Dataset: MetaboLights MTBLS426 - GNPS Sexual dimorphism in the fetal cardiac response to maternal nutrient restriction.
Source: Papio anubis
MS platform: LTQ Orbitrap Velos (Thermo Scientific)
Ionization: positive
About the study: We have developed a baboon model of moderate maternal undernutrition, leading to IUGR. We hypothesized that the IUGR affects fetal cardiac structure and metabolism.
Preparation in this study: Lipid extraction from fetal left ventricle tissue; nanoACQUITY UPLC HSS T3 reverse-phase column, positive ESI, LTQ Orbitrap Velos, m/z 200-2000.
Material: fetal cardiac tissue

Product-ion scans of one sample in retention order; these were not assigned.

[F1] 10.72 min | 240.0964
114.0827 / 23
138.1677 / 14
139.9949 / 41
142.1562 / 16
143.1674 / 80
156.1180 / 53
180.1106 / 99
181.1381 / 142
182.0626 / 20
186.9442 / 58
193.1884 / 54
199.0235 / 218
209.1953 / 52
216.9960 / 12
218.0394 / 46
222.1743 / 999
223.2198 / 348

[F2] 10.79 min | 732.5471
117.0907 / 279
133.0857 / 51
135.9072 / 40
175.1330 / 165
184.0731 / 999
233.1754 / 60
272.0997 / 42
394.0864 / 54
430.1688 / 41
463.1086 / 44
574.6878 / 45
609.0606 / 41

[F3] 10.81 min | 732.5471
175.0859 / 62
184.1230 / 156
232.0915 / 50
233.1923 / 70
291.2430 / 103
349.3271 / 147
367.1686 / 39
407.3726 / 68
503.3294 / 89
532.4995 / 38
541.3730 / 40
630.7904 / 33
657.6960 / 65
670.5586 / 38
697.6636 / 63
714.4390 / 134
715.6097 / 999
716.4019 / 36

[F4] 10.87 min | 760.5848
173.0096 / 51
183.9718 / 999
197.1169 / 50
339.9261 / 63
429.2364 / 65
487.2997 / 49
499.4214 / 61
504.2617 / 100
515.3310 / 47
575.6338 / 49
606.8047 / 62
717.4828 / 47
729.8618 / 78
737.9645 / 69
742.5575 / 289
743.6642 / 417
747.5627 / 53
751.6911 / 73

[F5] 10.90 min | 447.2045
85.0794 / 97
141.1581 / 623
265.0471 / 68
273.2618 / 183
289.1442 / 391
307.2685 / 172
320.8393 / 81
333.6739 / 92
353.2451 / 870
387.0747 / 147
391.2605 / 999
392.1767 / 79
406.2326 / 87
411.4949 / 209
426.3766 / 75
429.2543 / 637
431.0569 / 709
438.8869 / 228

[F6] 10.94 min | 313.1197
83.0542 / 505
171.1828 / 190
174.9998 / 186
221.1888 / 80
227.0615 / 180
239.2381 / 99
253.2453 / 729
257.1412 / 999
261.7051 / 145
267.2801 / 191
268.1113 / 97
269.2117 / 155
271.2709 / 740
272.0429 / 77
272.8852 / 95
277.2273 / 296
281.2476 / 92
295.3055 / 430

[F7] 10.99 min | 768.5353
102.0911 / 82
166.1586 / 25
184.0732 / 93
184.1693 / 315
302.1950 / 46
341.3071 / 17
375.7487 / 13
385.2694 / 205
403.7487 / 12
420.2175 / 13
467.3472 / 210
585.3752 / 35
621.7939 / 14
627.5259 / 18
643.9293 / 12
668.4454 / 84
679.3554 / 12
768.5347 / 999

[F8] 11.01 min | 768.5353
184.2328 / 253
302.2747 / 88
385.3234 / 246
444.2272 / 37
467.4484 / 999
585.7352 / 204
627.7042 / 438
628.7319 / 40
633.5876 / 29
662.7958 / 45
668.6014 / 191
722.8845 / 55
724.1415 / 58
725.3688 / 40
737.5369 / 36
738.9249 / 33
748.5112 / 35
750.8057 / 160

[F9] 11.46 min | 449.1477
125.1576 / 19
356.0996 / 771
356.8323 / 114
370.8448 / 19
389.3028 / 132
393.1600 / 999
405.3080 / 33
407.2864 / 190
408.4297 / 176
413.4738 / 27
422.8388 / 18
426.2639 / 210
427.1157 / 31
429.1460 / 37
431.3170 / 165
432.3803 / 26
440.6685 / 81
447.4272 / 18

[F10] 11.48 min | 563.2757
403.3406 / 248
437.4078 / 271
471.0317 / 807
471.6520 / 362
476.4451 / 237
496.6786 / 559
503.1890 / 854
508.6848 / 505
519.2314 / 450
521.3403 / 273
531.8699 / 314
539.4385 / 397
540.8535 / 342
545.4026 / 999
547.1354 / 237
548.2938 / 360
551.4598 / 306
554.7685 / 468

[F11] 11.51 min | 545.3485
376.2340 / 57
452.2936 / 112
453.4908 / 86
473.4935 / 70
478.3734 / 215
479.2805 / 76
482.4847 / 98
483.1560 / 100
488.1929 / 999
488.9069 / 388
491.1928 / 48
495.4872 / 67
503.2736 / 88
514.1809 / 55
518.0280 / 69
523.5650 / 92
527.4670 / 106
536.6967 / 134

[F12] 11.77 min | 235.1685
97.1074 / 76
118.0495 / 151
121.1130 / 69
122.9760 / 877
125.0851 / 59
137.0945 / 232
147.0328 / 133
149.0572 / 79
151.0127 / 226
159.0299 / 94
163.1637 / 301
165.0390 / 200
175.0804 / 178
191.2460 / 57
193.0464 / 443
199.1819 / 74
217.1826 / 999
219.1136 / 87

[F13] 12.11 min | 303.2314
95.0814 / 58
123.0243 / 58
137.0524 / 84
181.1752 / 43
183.1212 / 82
195.1519 / 57
201.0793 / 180
203.1010 / 42
219.0881 / 88
233.1776 / 91
243.1069 / 79
244.1246 / 134
258.2822 / 46
261.1787 / 63
267.1555 / 246
268.2934 / 49
285.2659 / 999
286.3581 / 66

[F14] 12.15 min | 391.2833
71.0778 / 125
108.9602 / 22
113.0444 / 435
148.9646 / 959
159.1736 / 22
166.9807 / 283
187.1617 / 22
261.2644 / 169
279.1473 / 999
293.3379 / 26
331.0321 / 103
347.2415 / 49
350.2596 / 23
351.1199 / 45
355.2053 / 26
373.3486 / 169
374.1335 / 32
382.9983 / 22

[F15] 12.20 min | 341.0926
80.9701 / 175
151.1701 / 346
177.0790 / 182
179.1198 / 198
195.2201 / 225
221.1422 / 136
229.1696 / 158
235.2159 / 128
266.2064 / 132
281.2544 / 999
282.2314 / 253
285.2202 / 209
295.2356 / 141
298.0605 / 219
303.2001 / 146
313.1629 / 223
323.3118 / 506
333.0627 / 123

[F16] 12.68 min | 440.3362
107.0591 / 104
121.0019 / 77
135.0831 / 136
145.0427 / 289
177.0869 / 93
219.2055 / 370
237.1653 / 214
243.2522 / 413
261.2699 / 84
279.2520 / 152
340.8359 / 342
363.3917 / 267
381.4592 / 173
382.3040 / 112
398.2442 / 101
405.2430 / 93
422.3164 / 279
423.4399 / 999

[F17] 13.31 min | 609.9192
133.0320 / 12
221.1096 / 15
235.0000 / 14
258.7193 / 24
273.7137 / 22
280.7060 / 18
295.8247 / 13
302.7875 / 14
355.1085 / 20
449.1490 / 11
486.9485 / 15
487.9961 / 13
501.4999 / 57
509.9901 / 999
510.8687 / 109
541.8286 / 37
547.4478 / 262
548.3937 / 63

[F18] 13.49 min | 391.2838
71.0811 / 33
113.0695 / 258
123.0793 / 19
148.9604 / 999
167.0656 / 196
177.0469 / 20
191.1704 / 19
195.1623 / 24
237.2869 / 39
261.1382 / 156
279.2767 / 739
335.2864 / 45
347.4307 / 37
356.2662 / 23
365.3069 / 19
368.2608 / 21
373.4176 / 96
382.2387 / 20

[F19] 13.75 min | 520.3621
102.0673 / 288
117.0907 / 46
124.0804 / 163
131.0698 / 50
133.0857 / 999
146.0937 / 62
155.0987 / 44
177.1119 / 321
184.0729 / 163
185.0760 / 26
186.0776 / 31
194.0991 / 19
199.1266 / 27
221.1382 / 56
308.1014 / 21
420.2319 / 45
439.0603 / 20
457.3206 / 29

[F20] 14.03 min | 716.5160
177.0593 / 17
221.1494 / 23
235.1236 / 15
251.8017 / 18
265.0681 / 15
323.2142 / 17
335.2276 / 19
367.2862 / 18
471.4813 / 17
499.4000 / 34
517.3336 / 365
620.6606 / 16
634.8657 / 18
644.1584 / 118
645.1518 / 17
649.7198 / 999
650.3802 / 245
699.5400 / 18

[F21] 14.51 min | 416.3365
102.9493 / 89
135.0833 / 30
144.1204 / 31
145.0532 / 524
185.1469 / 30
219.2113 / 125
237.2827 / 234
238.2947 / 76
269.1617 / 74
283.1113 / 81
297.2255 / 52
339.4043 / 617
357.2680 / 999
358.3303 / 120
374.0561 / 34
384.8454 / 39
398.3534 / 126
399.4430 / 132

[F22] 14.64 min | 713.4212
159.0521 / 37
166.1007 / 32
202.0710 / 18
216.0375 / 631
217.0256 / 25
242.1539 / 36
298.1878 / 999
299.1000 / 38
367.3365 / 18
416.2997 / 91
459.4384 / 26
499.3685 / 942
500.3608 / 91
525.3779 / 25
538.4730 / 35
581.5243 / 302
582.5519 / 41
695.2830 / 17

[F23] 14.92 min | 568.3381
124.8935 / 10
184.0110 / 999
497.0010 / 17
502.6955 / 137
550.4115 / 953
551.3712 / 33

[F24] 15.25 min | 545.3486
125.0479 / 11
184.0305 / 999
185.0084 / 170
453.3992 / 12
466.7965 / 15
472.4744 / 136
473.2382 / 43
526.5085 / 242
527.4684 / 801
528.4775 / 18
533.2769 / 54

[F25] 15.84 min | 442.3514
123.1166 / 62
136.9963 / 45
144.9747 / 130
221.1764 / 132
239.2105 / 269
245.2271 / 93
263.3113 / 125
302.1996 / 33
334.9219 / 271
336.1804 / 105
341.2407 / 49
349.0998 / 999
349.7489 / 320
365.3884 / 48
383.3502 / 239
424.2963 / 77
433.2714 / 230
433.9023 / 79

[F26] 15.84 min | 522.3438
104.1066 / 31
184.0730 / 999
185.0767 / 344
186.0774 / 247
504.3345 / 42
522.3450 / 45

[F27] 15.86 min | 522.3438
124.9734 / 15
184.0311 / 764
185.0367 / 328
186.0325 / 248
491.8635 / 18
492.4835 / 17
501.1868 / 35
502.4593 / 42
504.4343 / 999
513.3160 / 14

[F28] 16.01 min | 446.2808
151.1703 / 45
159.0781 / 60
200.9987 / 35
241.2531 / 48
243.2015 / 243
293.7214 / 57
303.3295 / 36
354.3286 / 999
379.8104 / 72
385.4423 / 44
387.3347 / 77
415.8799 / 52
428.4018 / 136
429.4863 / 143
430.2481 / 304
433.7323 / 36
437.3283 / 221
438.0121 / 42

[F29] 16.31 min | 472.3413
119.1094 / 491
131.1135 / 999
145.1599 / 490
147.1921 / 515
157.1281 / 462
159.1965 / 784
177.1952 / 433
185.2057 / 563
187.2026 / 661
199.2155 / 608
203.2541 / 438
209.1566 / 419
211.2182 / 562
215.2124 / 714
227.2390 / 565
241.2877 / 554
413.3999 / 570
454.2822 / 651

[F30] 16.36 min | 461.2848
289.2970 / 308
362.0717 / 150
375.2359 / 154
392.4101 / 139
394.9569 / 252
396.9115 / 144
400.2598 / 999
401.3689 / 559
405.4149 / 122
410.1608 / 179
414.3424 / 135
419.3072 / 231
430.7671 / 284
439.1023 / 553
443.5008 / 862
444.4736 / 272
451.8587 / 287
452.4961 / 342

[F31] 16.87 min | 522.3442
104.1067 / 389
105.1099 / 117
106.1101 / 14
124.9995 / 13
184.0730 / 999
185.0766 / 380
186.0774 / 264
258.1085 / 12
259.1134 / 11
339.2784 / 20
504.3348 / 97
522.3451 / 226

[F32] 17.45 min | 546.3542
124.9174 / 14
184.0148 / 999
447.4621 / 10
469.4556 / 12
474.7672 / 154
528.4661 / 770
529.4610 / 91

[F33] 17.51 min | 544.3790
183.9959 / 63
467.8009 / 173
473.4768 / 999
474.2551 / 15
526.3766 / 105

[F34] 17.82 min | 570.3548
183.9794 / 784
309.3085 / 16
330.2383 / 15
359.4203 / 12
371.2679 / 24
509.3679 / 14
510.4189 / 48
511.4221 / 67
526.0259 / 25
527.1421 / 10
535.3917 / 20
542.5776 / 23
547.8860 / 16
552.3978 / 999
553.4864 / 701

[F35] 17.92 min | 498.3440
104.1068 / 29
184.0730 / 999
185.0767 / 403
186.0774 / 308
480.3345 / 40
498.3455 / 74

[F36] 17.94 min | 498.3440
124.9966 / 14
183.9906 / 670
185.0187 / 319
186.0143 / 218
398.6920 / 12
412.4991 / 13
413.9292 / 17
478.4007 / 54
480.3914 / 999
481.4869 / 61

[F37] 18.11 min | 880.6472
267.2576 / 23
309.2360 / 43
354.2599 / 33
399.3195 / 27
442.3253 / 20
592.4831 / 22
593.5648 / 34
637.6125 / 23
678.9410 / 24
679.5709 / 139
680.5075 / 708
681.5344 / 999
695.7775 / 20
777.3940 / 21
798.5869 / 22
821.8644 / 29
862.7631 / 81
863.8069 / 133

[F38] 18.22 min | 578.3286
184.0279 / 171
265.3072 / 151
321.9997 / 235
364.3634 / 87
390.3955 / 180
437.3783 / 101
462.4095 / 110
502.6996 / 179
504.2849 / 66
518.3387 / 999
519.3946 / 311
535.5152 / 261
543.4226 / 80
547.6564 / 91
560.3714 / 523
561.4095 / 259
569.3257 / 251
570.1481 / 387

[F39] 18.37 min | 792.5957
177.1197 / 31
184.0602 / 29
309.2213 / 18
310.3829 / 21
354.2821 / 27
503.5106 / 24
504.4395 / 23
547.4669 / 19
548.5612 / 33
549.5657 / 39
591.4726 / 179
592.4874 / 685
593.4969 / 999
605.7512 / 22
607.6702 / 120
651.7554 / 112
774.6778 / 70
775.6942 / 162

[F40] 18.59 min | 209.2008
125.0256 / 47
135.1320 / 43
139.1452 / 91
149.0429 / 155
150.9483 / 35
152.1672 / 51
153.1675 / 64
163.2038 / 136
165.0337 / 61
167.1337 / 140
168.1045 / 57
173.1834 / 26
182.1596 / 173
191.2148 / 999
191.8181 / 24

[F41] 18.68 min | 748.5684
90.0626 / 104
91.0639 / 22
131.0703 / 41
133.0858 / 999
134.0891 / 287
135.0905 / 62
175.0963 / 32
176.0656 / 22
177.1118 / 182
178.1154 / 102
184.0731 / 793
185.0758 / 30
221.1363 / 22
266.2292 / 22
608.9661 / 27
720.6165 / 23
726.1547 / 22
735.3583 / 24

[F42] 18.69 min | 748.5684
177.1963 / 31
184.0964 / 39
221.1697 / 31
223.1077 / 14
265.2142 / 19
266.2080 / 14
309.1412 / 38
310.2446 / 27
354.2970 / 21
460.4414 / 16
504.5161 / 25
505.4399 / 46
530.4461 / 16
547.4514 / 175
548.4648 / 555
549.4579 / 999
730.6383 / 105
731.7135 / 125

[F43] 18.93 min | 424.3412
109.1348 / 39
111.1191 / 21
121.0141 / 19
144.0948 / 18
149.1053 / 17
161.0075 / 24
163.1066 / 18
165.1754 / 26
207.2456 / 20
221.1373 / 36
255.1407 / 23
269.2844 / 35
281.2213 / 22
283.3034 / 43
295.2148 / 32
365.3162 / 108
406.2223 / 144
407.3943 / 999

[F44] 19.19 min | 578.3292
183.9357 / 51
265.2302 / 48
321.9810 / 353
364.3193 / 46
390.3338 / 64
437.3767 / 127
462.4269 / 98
488.3046 / 43
501.2223 / 44
518.3447 / 999
519.3287 / 445
520.3054 / 60
527.0250 / 43
535.4483 / 85
536.4338 / 73
560.3210 / 692
561.4642 / 61
569.1921 / 60

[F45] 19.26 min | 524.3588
124.8882 / 16
184.0317 / 999
185.0143 / 241
186.0069 / 146
417.4100 / 43
478.4915 / 14
504.4681 / 19
506.4605 / 615
507.4884 / 21

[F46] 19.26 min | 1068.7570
92.0016 / 42
117.0894 / 63
129.9219 / 40
133.0858 / 999
177.1123 / 102
178.0383 / 38
184.0733 / 147
229.8058 / 45
232.2255 / 50
363.8580 / 43
430.9151 / 39
441.5287 / 44
694.1628 / 48
948.2540 / 44
958.5140 / 42

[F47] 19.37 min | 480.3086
339.3205 / 999
419.2628 / 22
420.2995 / 135
421.2944 / 34
462.3380 / 100

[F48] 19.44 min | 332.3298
91.0658 / 375
111.9650 / 145
174.9634 / 283
212.1611 / 338
232.1377 / 318
236.3006 / 137
254.2514 / 273
273.1081 / 839
275.0410 / 489
291.2317 / 999
297.1893 / 137
300.2440 / 266
302.0951 / 882
302.8696 / 460
310.7840 / 365
314.1701 / 606
315.2519 / 357
324.3469 / 347

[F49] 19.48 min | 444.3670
145.0289 / 587
177.1471 / 59
227.2073 / 50
241.2801 / 52
255.2118 / 91
265.2629 / 354
269.2284 / 130
283.2956 / 328
297.3172 / 195
367.3710 / 695
368.4340 / 72
384.3618 / 40
385.4670 / 999
386.4011 / 48
401.3554 / 36
426.4226 / 95
427.3817 / 67
429.2901 / 40

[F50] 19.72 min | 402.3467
85.0569 / 78
86.0730 / 24
87.1107 / 13
138.1714 / 13
222.2582 / 19
234.2743 / 13
270.2151 / 20
288.3161 / 13
313.3859 / 16
339.2629 / 25
341.4240 / 141
342.3098 / 892
343.3414 / 999
344.4059 / 71
345.1649 / 19
367.0802 / 24
380.7983 / 13
385.4511 / 38

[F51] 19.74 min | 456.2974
315.3662 / 206
339.9419 / 33
340.8824 / 121
349.1570 / 713
349.8244 / 148
368.2435 / 21
393.4551 / 25
395.2602 / 47
396.3776 / 37
414.3094 / 26
415.2503 / 27
436.4993 / 56
438.3972 / 999
439.4387 / 44
440.5234 / 20
444.0431 / 25
447.4932 / 82
448.4441 / 23

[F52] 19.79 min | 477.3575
341.3456 / 10
362.3519 / 178
370.8601 / 999
419.2802 / 140
434.2923 / 14
459.4048 / 11
468.8289 / 46

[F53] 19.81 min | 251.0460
70.0893 / 47
84.9945 / 57
117.0402 / 120
123.1354 / 120
137.1530 / 41
145.1315 / 64
165.0829 / 120
169.0901 / 39
175.1270 / 41
177.2008 / 179
190.9533 / 44
193.2463 / 54
195.1246 / 109
205.1631 / 142
209.1287 / 190
215.1884 / 230
219.1782 / 51
233.2594 / 999

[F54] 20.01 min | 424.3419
95.0449 / 35
105.0649 / 36
133.0618 / 59
175.0837 / 54
179.1951 / 50
245.2688 / 183
263.2852 / 204
269.2896 / 63
281.3384 / 76
295.2632 / 60
296.1768 / 38
309.1586 / 37
364.2191 / 89
365.3694 / 954
394.3401 / 106
406.4128 / 237
407.3965 / 999
414.7941 / 109

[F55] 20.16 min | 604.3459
305.3474 / 72
390.3941 / 92
434.9398 / 57
441.3906 / 163
463.5370 / 112
488.4283 / 64
531.8044 / 87
532.9069 / 64
543.2748 / 63
544.4335 / 999
545.4265 / 165
546.5978 / 72
561.4596 / 84
562.4790 / 59
574.1584 / 63
586.4778 / 568
587.4808 / 416
595.1773 / 107

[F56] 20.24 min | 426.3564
149.1274 / 28
153.0470 / 30
157.0273 / 52
167.1999 / 39
181.2089 / 28
213.1488 / 28
227.1283 / 79
241.1634 / 97
247.2302 / 183
255.1828 / 167
265.2955 / 294
269.1953 / 204
283.2191 / 240
297.2678 / 213
311.2581 / 192
325.3122 / 89
367.3282 / 999
408.4069 / 33

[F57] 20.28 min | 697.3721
185.0464 / 29
455.8805 / 42
512.4499 / 39
514.7361 / 35
568.4821 / 37
583.6415 / 27
591.0625 / 62
611.4365 / 30
626.3839 / 44
637.6069 / 79
638.5824 / 181
639.4377 / 999
652.3805 / 30
653.2800 / 49
665.6158 / 27
679.6714 / 112
680.6738 / 59
688.7921 / 76

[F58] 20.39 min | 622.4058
183.9590 / 999
185.0410 / 14
392.3562 / 10
478.4215 / 22
480.3870 / 19
481.4888 / 49
482.3587 / 12
496.3628 / 340
524.4331 / 23
559.3073 / 11
562.5249 / 36
563.4910 / 21
604.5398 / 128
605.4193 / 21
614.0061 / 10

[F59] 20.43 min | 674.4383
184.0315 / 999
184.8316 / 27
219.1936 / 20
364.3834 / 29
420.5114 / 30
475.3796 / 25
489.5044 / 58
508.4698 / 21
524.4330 / 35
533.5115 / 58
587.4553 / 30
614.3730 / 25
615.4404 / 131
616.3748 / 31
631.4437 / 20
642.5065 / 52
656.5076 / 181
657.5868 / 95

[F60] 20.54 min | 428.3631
242.2156 / 128
256.1797 / 160
265.3201 / 114
267.2681 / 224
269.0872 / 336
270.2397 / 296
271.1856 / 148
283.2985 / 153
284.1891 / 265
285.1798 / 250
298.3201 / 221
299.3321 / 125
312.1904 / 255
313.2729 / 183
341.1312 / 123
368.4507 / 688
369.4574 / 999
410.3852 / 116
